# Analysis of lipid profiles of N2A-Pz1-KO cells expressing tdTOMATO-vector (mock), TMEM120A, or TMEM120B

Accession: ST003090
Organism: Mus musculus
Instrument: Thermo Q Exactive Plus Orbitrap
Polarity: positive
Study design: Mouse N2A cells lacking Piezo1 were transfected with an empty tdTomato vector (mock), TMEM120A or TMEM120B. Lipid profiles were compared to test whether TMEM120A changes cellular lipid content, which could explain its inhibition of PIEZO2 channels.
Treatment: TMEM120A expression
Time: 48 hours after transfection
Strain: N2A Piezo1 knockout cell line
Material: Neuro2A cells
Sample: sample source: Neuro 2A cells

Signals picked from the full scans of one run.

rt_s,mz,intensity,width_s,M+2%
789,807.6566,3.4e5,10,-
789,769.5764,1.5e5,6,-
789,830.5679,3.9e5,11,-
789,717.5270,3.0e5,7,-
789,762.5061,2.4e5,12,-
789,804.2309,1.1e5,8,-
789,747.5611,1.0e5,4,-
790,774.5623,4.4e5,15,-
790,655.5649,3.4e5,10,-
790,767.5247,2.0e5,20,-
790,896.6172,1.5e5,17,-
790,910.6235,1.5e5,3,-
790,899.5988,1.3e5,11,-
790,761.6294,1.2e5,10,-
790,788.5046,1.0e5,6,-
790,646.0098,8.7e4,6,-
790,607.5558,6.7e5,12,-
790,780.5723,1.9e5,7,-
790,682.5602,1.7e5,9,-
790,695.6373,1.4e5,13,-
790,725.5107,9.0e4,6,-
791,932.6206,8.3e5,11,-
791,416.3878,6.6e5,10,-
791,915.5941,2.3e5,8,-
791,765.5934,1.0e5,7,-
791,625.9674,9.0e4,8,-
791,637.4984,5.6e5,11,-
791,702.5782,2.7e5,6,-
791,316.3203,1.1e5,46,-
791,661.5270,9.8e4,8,-
791,761.5871,9.0e4,3,-
791,520.5079,8.9e4,14,-
792,777.5624,6.3e5,9,-
792,737.6387,4.4e5,11,-
792,678.5417,3.9e5,14,-
792,760.6273,2.2e5,9,-
792,366.3358,2.1e5,9,-
792,799.5441,1.9e5,11,-
792,798.5627,1.5e5,17,-
792,726.9491,1.0e5,8,-
792,843.5917,1.0e5,12,-
792,563.9149,9.4e4,33,-
792,742.5362,6.6e5,16,-
792,788.5751,3.5e5,11,-
792,537.5232,1.9e5,15,-
792,816.6093,1.8e5,11,-
792,737.5863,1.8e5,7,-
792,683.5637,1.1e5,11,-
793,775.5658,2.2e5,13,-
793,701.5109,1.9e5,7,-
793,840.6088,1.6e5,9,-
793,752.5750,1.3e5,3,-
793,370.3670,1.3e5,11,-
793,731.9159,8.8e4,5,-
793,701.5748,7.9e5,11,-
793,717.5620,4.6e5,20,-
793,715.5090,2.0e5,15,-
793,766.5364,1.6e5,5,-
793,729.0547,1.5e5,6,-
794,510.4873,7.4e5,10,-
794,731.0386,4.2e5,9,-
794,724.5482,2.4e5,10,-
794,417.3912,2.2e5,8,-
794,652.5261,1.1e5,9,-
794,836.6354,1.1e5,11,-
794,774.5270,1.0e5,5,-
794,736.5829,4.4e5,7,-
794,933.6241,4.3e5,12,-
794,662.5102,4.0e5,11,-
794,741.6543,2.2e5,3,-
795,842.5797,4.0e5,13,-
795,314.3045,2.7e5,13,-
795,740.5566,2.1e5,7,-
795,722.4554,2.0e5,12,-
795,768.5735,1.9e5,4,-
795,498.3933,1.7e5,11,-
795,702.5067,1.6e5,8,-
795,731.9418,1.5e5,6,-
795,937.5756,1.2e5,8,-
795,938.6313,1.1e5,7,-
795,771.5116,9.2e4,4,-
795,552.6348,9.1e4,6,-
795,721.9526,5.6e5,10,-
795,511.4907,2.9e5,11,-
795,778.5661,2.4e5,9,-
795,492.4765,2.4e5,10,-
795,382.3670,1.9e5,10,-
795,793.5397,1.9e5,21,-
795,920.6205,1.8e5,9,-
795,679.5454,1.7e5,7,-
795,916.5973,1.7e5,11,-
795,852.5728,1.5e5,12,-
795,608.5588,1.4e5,11,-
795,463.3450,1.2e5,17,-
796,512.5028,5.5e5,12,-
796,893.6009,3.8e5,12,-
796,718.5639,1.2e5,8,-
796,803.5605,1.1e5,17,-
796,736.5640,7.5e5,14,-
796,794.5687,3.2e5,6,-
796,664.4897,2.9e5,13,-
796,635.4999,1.6e5,17,-
796,741.5596,1.3e5,10,-
796,325.3093,1.1e5,8,-
797,745.0474,2.1e5,11,-
797,502.4457,1.7e5,13,-
797,770.5074,1.6e5,18,-
797,913.5762,5.7e5,17,-
797,714.5052,4.5e5,18,-
797,1109.8175,2.0e5,9,-
797,711.9442,1.2e5,5,-
798,833.6721,6.8e5,13,-
798,731.9217,1.9e5,7,-
798,733.1868,1.4e5,7,-
798,620.4129,1.3e5,8,-
798,772.5732,1.1e5,3,-
798,506.4195,1.0e5,4,-
798,822.5839,4.6e5,18,-
798,371.2037,1.1e5,6,-
798,843.5868,1.0e5,9,-
798,764.5359,9.9e4,5,-
799,819.6570,5.3e5,13,-
799,696.6487,2.2e5,13,-
799,719.5958,1.8e5,10,-
799,513.5063,1.8e5,13,-
799,804.3258,1.6e5,15,-
799,665.4939,1.6e5,12,-
799,788.5229,1.2e5,9,-
799,755.0350,1.6e5,5,-
799,857.5877,1.6e5,18,-
800,386.3489,1.5e5,15,-
800,770.2241,1.4e5,17,-
800,732.7668,1.0e5,9,-
800,834.6759,4.0e5,11,-
800,750.5642,3.6e5,11,-
800,896.6205,1.5e5,13,-
800,392.3724,8.7e4,3,-
801,828.5720,2.8e5,7,-
801,814.5905,2.7e5,15,-
801,778.5928,1.9e5,11,-
801,512.5508,9.9e4,5,-
801,526.5664,9.7e4,2,-
802,537.5064,7.1e5,14,-
802,518.4922,4.7e5,11,-
802,619.4098,4.5e5,9,-
802,751.3017,4.0e5,15,-
802,737.5676,3.2e5,10,-
802,661.5156,2.6e5,3,-
802,862.5545,2.2e5,17,-
802,697.6520,1.6e5,12,-
802,472.4349,9.2e4,7,-
802,704.5582,5.8e5,14,-
802,851.5993,5.2e5,12,-
802,666.6379,2.7e5,9,-
802,751.5673,2.1e5,10,-
802,1123.3274,1.6e5,5,-
802,723.5625,1.5e5,18,-
802,619.5653,1.1e5,11,-
802,814.5212,9.5e4,3,-
802,936.6430,8.4e4,7,-
803,563.5389,1.3e5,11,-
803,733.1823,1.3e5,6,-
803,757.0531,6.5e5,9,-
803,762.5797,5.1e5,12,-
803,632.4174,4.0e5,10,-
803,859.6882,3.4e5,13,-
803,797.5990,1.8e5,7,-
803,795.5725,1.7e5,16,-
803,1122.3247,1.4e5,6,-
803,781.0513,1.2e5,3,-
803,574.5031,8.8e4,4,-
804,780.6090,6.4e5,13,-
804,793.3289,3.8e5,13,-
804,845.6725,2.4e5,15,-
804,861.6028,2.0e5,22,-
804,368.3878,2.0e5,15,-
804,677.5102,1.7e5,10,-
804,769.0510,1.6e5,7,-
804,848.5988,1.6e5,23,-
804,946.7176,1.2e5,11,-
804,759.2348,1.0e5,5,-
804,804.5502,6.9e5,12,-
804,934.6364,3.9e5,12,-
804,770.0605,2.7e5,8,-
804,591.5700,1.9e5,8,-
804,657.5805,1.8e5,9,-
804,765.6184,1.6e5,12,-
804,890.6548,1.3e5,10,-
804,667.6416,1.1e5,6,-
805,579.5338,5.3e5,15,-
805,804.5723,5.0e5,20,-
805,425.4456,2.9e5,10,-
805,782.0593,2.0e5,5,-
805,840.6080,1.8e5,11,-
805,426.4489,1.5e5,8,-
805,772.5731,1.2e5,3,-
805,821.6352,9.6e4,7,-
805,828.5493,2.2e5,13,-
805,1135.8337,1.6e5,6,-
805,737.5856,1.2e5,5,-
805,597.9356,1.1e5,9,-
806,536.1646,5.0e5,9,26
806,769.5557,4.0e5,8,-
806,632.9196,3.0e5,7,-
806,558.4849,2.3e5,10,-
806,768.5782,2.0e5,6,-
806,1154.7593,1.3e5,4,-
806,639.5906,1.1e5,7,-
806,755.2542,7.6e5,15,-
806,385.3456,4.5e5,12,-
806,805.5542,3.9e5,9,-
806,811.2878,1.8e5,10,-
806,743.6043,1.7e5,11,-
806,605.5356,1.3e5,4,-
806,922.6360,1.0e5,4,-
806,458.4196,1.0e5,3,-
806,1138.7357,8.7e4,9,-
807,777.5820,8.2e5,10,-
807,770.5678,8.0e5,20,-
807,824.5786,2.4e5,18,-
807,842.5530,2.2e5,16,-
807,859.5856,2.0e5,5,-
807,538.5095,1.5e5,14,-
807,972.7331,1.4e5,10,-
807,757.9035,9.8e4,3,-
807,842.6248,6.6e5,10,-
807,776.5970,4.9e5,9,-
807,616.5137,4.4e5,9,-
807,786.5032,2.4e5,9,-
807,846.6762,2.0e5,10,-
807,798.5613,1.5e5,9,-
807,574.5031,1.4e5,6,-
807,763.5833,1.3e5,6,-
807,1155.7618,1.1e5,5,-
807,465.3919,1.0e5,8,-
807,781.0519,1.0e5,4,-
807,780.2662,9.8e4,8,-
808,860.5994,2.8e5,22,-
808,763.6020,2.3e5,8,-
808,759.2877,2.1e5,12,-
808,687.5573,2.0e5,6,-
808,866.6254,2.0e5,12,-
808,712.4877,2.0e5,12,-
808,794.2608,1.8e5,15,-
808,833.6371,1.7e5,16,-
808,767.0806,1.6e5,7,-
808,441.2970,8.5e4,4,-
808,763.5060,2.4e5,8,-
808,777.3267,2.2e5,13,-
808,820.5843,1.9e5,7,-
808,840.5378,1.9e5,23,-
809,524.5030,7.5e5,11,-
809,767.5758,7.5e5,15,-
809,460.4352,5.5e5,9,-
809,586.4375,5.1e5,9,-
809,695.5671,4.8e5,10,-
809,843.6276,3.4e5,12,-
809,432.3312,3.3e5,13,-
809,632.5084,2.6e5,14,-
809,864.6217,2.4e5,11,-
809,673.5420,1.8e5,8,-
809,788.3305,1.6e5,9,-
809,751.6002,1.6e5,7,-
809,551.6311,9.9e4,6,-
809,354.2841,9.6e4,8,-
809,758.2845,7.2e5,11,-
809,775.3106,7.0e5,9,-
809,800.5785,6.2e5,10,-
809,843.5920,4.8e5,10,-
809,816.5365,3.8e5,15,-
809,617.5171,2.5e5,7,-
809,731.5780,2.4e5,5,-
809,877.6146,2.3e5,9,-
809,506.4925,2.2e5,10,-
809,860.6918,1.8e5,13,-
809,607.5653,1.7e5,9,-
809,744.5792,1.5e5,5,-
809,752.5209,1.4e5,14,-
809,777.5992,1.4e5,8,-
809,1137.7325,1.3e5,15,-
809,787.5062,9.9e4,5,-
810,752.5421,3.3e5,10,-
810,461.3658,2.0e5,11,-
810,563.9149,1.3e5,9,-
810,726.5331,8.7e4,3,-
810,715.5437,3.8e5,12,-
810,337.3069,2.8e5,9,-
810,443.4087,2.4e5,9,-
810,486.4509,2.2e5,10,-
810,725.5081,1.6e5,9,-
810,651.5143,1.0e5,5,-
810,383.3299,9.9e4,10,-
810,492.4039,9.3e4,3,-
811,756.6211,7.2e5,11,-
811,830.5656,6.3e5,12,-
811,749.5771,5.3e5,11,-
811,730.5739,4.3e5,12,-
811,682.2889,4.2e5,6,-
811,762.5026,4.2e5,9,-
811,911.6393,2.9e5,10,-
811,696.5186,2.7e5,8,-
811,533.8834,1.9e5,7,-
811,825.5818,1.6e5,22,-
811,847.6232,1.6e5,7,-
811,371.2038,1.5e5,7,-
811,805.6129,1.4e5,10,-
811,724.5263,8.0e5,10,-
811,806.6248,5.5e5,11,-
811,858.5814,4.0e5,11,-
811,703.5262,2.8e5,7,-
811,600.5341,2.6e5,7,-
811,528.4614,2.0e5,16,-
811,768.2663,2.0e5,7,-
811,727.9578,1.9e5,12,-
811,591.9464,1.4e5,12,-
811,854.5662,1.4e5,12,-
811,813.5221,1.3e5,5,-
811,699.4920,1.2e5,11,-
811,821.5881,1.2e5,6,-
811,430.8875,1.1e5,8,-
812,802.3468,7.4e5,10,-
812,842.5898,7.2e5,13,-
812,830.5868,1.3e5,13,-
812,712.5687,3.1e5,11,-
812,804.6095,2.3e5,8,-
812,780.5890,1.5e5,8,-
812,915.5918,1.2e5,6,-
812,554.4771,1.2e5,6,-
812,444.4119,1.2e5,5,-
812,805.6779,1.1e5,3,-
812,912.6423,1.1e5,6,-
812,386.3617,1.1e5,4,-
813,582.4718,3.8e5,7,-
813,858.5998,2.5e5,10,-
813,846.6195,2.4e5,11,-
813,315.1218,1.3e5,17,-
813,843.5557,1.0e5,7,-
813,658.5240,9.6e4,6,-
813,497.5032,6.6e5,6,-
813,892.3195,5.0e5,7,-
813,844.6406,4.4e5,9,-
813,868.6411,4.3e5,10,-
813,758.0601,2.0e5,2,-
813,662.3137,1.5e5,7,-
813,626.4405,1.5e5,6,-
813,664.5267,1.3e5,5,-
813,856.2501,8.5e4,3,-
814,711.5656,8.3e5,9,-
814,863.6186,7.7e5,12,-
814,722.5855,2.5e5,7,-
814,566.5497,1.8e5,7,-
814,566.9114,1.6e5,10,-
814,729.5423,1.1e5,4,-
814,691.5456,1.0e5,2,-
814,409.2363,8.8e4,8,-
814,458.4195,8.8e4,5,-
814,309.3145,6.5e5,8,-
814,788.5181,4.6e5,8,-
814,633.5809,4.3e5,11,-
814,936.6514,3.0e5,9,-
814,705.5250,2.7e5,7,-
814,769.5450,2.5e5,5,-
814,821.6721,2.1e5,5,-
814,745.0527,2.0e5,3,-
814,764.3142,2.0e5,10,-
814,380.2788,1.2e5,10,-
815,796.5818,7.7e5,10,-
815,634.5840,3.2e5,7,-
815,650.5109,2.8e5,12,-
815,716.5567,2.6e5,3,-
815,363.3225,1.5e5,6,-
815,633.5114,1.5e5,9,-
815,832.6037,1.1e5,3,-
815,1192.7999,8.8e4,2,-
816,855.2473,5.2e5,6,-
816,826.5937,3.3e5,15,-
816,851.2957,3.0e5,9,-
816,498.5065,2.4e5,6,-
816,812.5194,2.1e5,8,-
816,700.5263,2.0e5,7,-
816,424.4504,1.5e5,7,-
816,736.4701,3.3e5,7,-
816,746.0604,2.7e5,5,-
816,817.5402,2.0e5,20,-
816,310.3177,2.0e5,8,-
816,809.6041,1.3e5,2,-
816,372.3183,1.0e5,10,-
817,311.3300,2.1e5,5,-
817,659.5967,1.8e5,8,-
817,827.5971,2.3e5,9,-
817,729.6062,1.6e5,4,-
817,726.4613,1.5e5,4,-
818,795.5558,3.0e5,8,-
818,771.0673,1.8e5,5,-
818,845.6082,6.7e5,8,-
818,753.5847,3.8e5,8,-
819,759.0702,5.4e5,8,-
819,1138.8569,2.9e5,4,-
819,761.2542,2.5e5,4,-
820,773.0786,4.3e5,9,-
